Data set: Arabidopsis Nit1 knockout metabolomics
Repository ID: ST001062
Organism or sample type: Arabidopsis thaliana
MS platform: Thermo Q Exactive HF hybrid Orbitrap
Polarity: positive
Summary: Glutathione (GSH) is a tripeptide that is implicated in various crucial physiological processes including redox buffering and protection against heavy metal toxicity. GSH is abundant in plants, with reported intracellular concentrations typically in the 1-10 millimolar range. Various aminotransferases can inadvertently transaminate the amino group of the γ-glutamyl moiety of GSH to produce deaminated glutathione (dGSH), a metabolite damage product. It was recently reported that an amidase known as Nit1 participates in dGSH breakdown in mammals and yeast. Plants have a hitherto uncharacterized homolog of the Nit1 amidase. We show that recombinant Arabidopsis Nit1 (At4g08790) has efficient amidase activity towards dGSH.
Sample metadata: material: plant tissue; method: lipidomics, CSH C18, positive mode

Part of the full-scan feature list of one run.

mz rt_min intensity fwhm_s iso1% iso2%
427.781 3.06 6.3e5 2 47 -
848.679 3.06 6.1e5 3 - -
820.550 3.06 5.9e5 3 58 47
258.098 3.06 5.3e5 40 - -
188.055 3.06 4.2e5 34 - -
464.317 3.06 3.8e5 2 - -
788.543 3.06 3.6e5 3 - -
367.265 3.06 3.4e5 3 - -
566.409 3.06 3.4e5 3 - -
918.662 3.07 2.3e6 2 159 -
491.353 3.07 1.5e6 3 36 -
796.553 3.07 7.4e5 2 73 -
509.363 3.07 5.6e5 2 - -
639.381 3.07 3.3e5 3 - -
214.032 3.07 3.2e5 11 - -
623.408 3.07 3.3e6 3 45 8
1076.901 3.07 3.2e6 2 196 -
181.123 3.07 2.5e6 3 10 -
150.354 3.07 1.8e6 3 10 -
567.421 3.07 1.4e6 3 43 -
150.358 3.07 1.2e6 3 - -
827.493 3.07 1.2e6 3 50 -
150.604 3.07 7.7e5 3 - -
854.556 3.07 6.3e5 4 46 -
664.434 3.07 6.0e5 1 - -
467.280 3.07 5.6e5 2 - -
565.405 3.07 5.6e5 5 - -
150.608 3.07 5.3e5 2 - -
924.119 3.07 5.2e5 2 - -
395.277 3.07 4.6e5 2 - -
1082.574 3.07 4.3e5 3 143 -
921.642 3.07 4.3e5 2 - -
826.562 3.07 4.1e5 2 - -
466.411 3.08 5.1e5 2 - -
768.519 3.08 3.8e5 3 - -
390.322 3.08 3.4e5 2 - -
426.774 3.09 5.6e5 2 - -
607.293 3.10 2.4e6 2 46 -
780.527 3.10 2.3e6 2 53 16
131.163 3.10 9.4e5 10 - -
415.342 3.10 5.5e5 2 - -
599.410 3.11 2.8e6 4 - -
379.264 3.11 1.7e6 3 33 -
450.380 3.11 1.3e6 3 27 -
363.269 3.11 6.7e5 2 32 -
478.411 3.11 4.3e5 3 - -
433.353 3.11 4.0e5 2 - -
637.425 3.11 4.1e5 4 - -
301.141 3.12 3.7e6 4 15 -
456.421 3.12 3.3e5 3 - -
757.466 3.13 4.7e5 2 46 -
337.253 3.13 4.3e5 3 33 -
489.281 3.15 2.3e6 4 21 -
1071.569 3.15 2.2e6 1 185 -
479.252 3.15 1.9e6 4 21 31
567.421 3.15 1.1e6 3 47 -
812.504 3.15 1.1e6 2 - -
811.498 3.15 9.8e5 2 - -
770.534 3.15 7.6e5 2 41 -
483.263 3.15 6.8e5 4 - -
788.544 3.15 6.2e5 2 34 -
1100.673 3.15 4.5e5 2 - -
754.467 3.15 4.5e5 2 - -
387.280 3.15 4.3e5 2 - -
1077.243 3.15 4.3e5 3 205 -
308.208 3.15 3.6e5 75 - -
214.071 3.15 3.3e5 4 - -
437.267 3.16 3.6e6 3 25 3
214.102 3.16 1.1e6 18 - -
778.510 3.16 8.9e5 2 42 -
140.068 3.16 4.1e5 3 - -
607.293 3.16 3.8e5 2 - -
819.597 3.17 4.0e6 3 49 16
445.370 3.17 3.5e6 3 28 -
463.379 3.17 2.4e6 2 34 -
783.466 3.17 2.2e6 2 42 -
1156.333 3.17 1.2e6 2 - -
232.120 3.17 1.1e6 6 - -
1156.668 3.17 1.0e6 2 - -
1157.002 3.17 8.3e5 2 - -
826.560 3.17 7.5e5 3 47 -
127.665 3.17 6.8e5 2 - -
786.529 3.17 6.3e5 3 43 -
127.702 3.17 6.2e5 2 - -
480.406 3.17 5.9e5 2 - -
265.253 3.17 4.8e5 2 - -
127.739 3.17 4.8e5 2 - -
527.338 3.18 4.1e5 3 - -
419.766 3.18 3.7e5 3 - -
650.464 3.18 1.3e6 2 - -
844.497 3.18 7.1e5 2 - -
567.442 3.18 5.9e5 2 - -
233.112 3.18 5.0e5 8 - -
214.080 3.19 1.1e6 5 - -
131.163 3.19 1.1e6 10 - -
826.522 3.19 1.0e6 2 45 -
849.454 3.19 4.9e5 2 - -
359.316 3.20 1.0e6 2 - -
491.353 3.20 9.2e5 3 30 -
341.306 3.20 7.1e5 2 - -
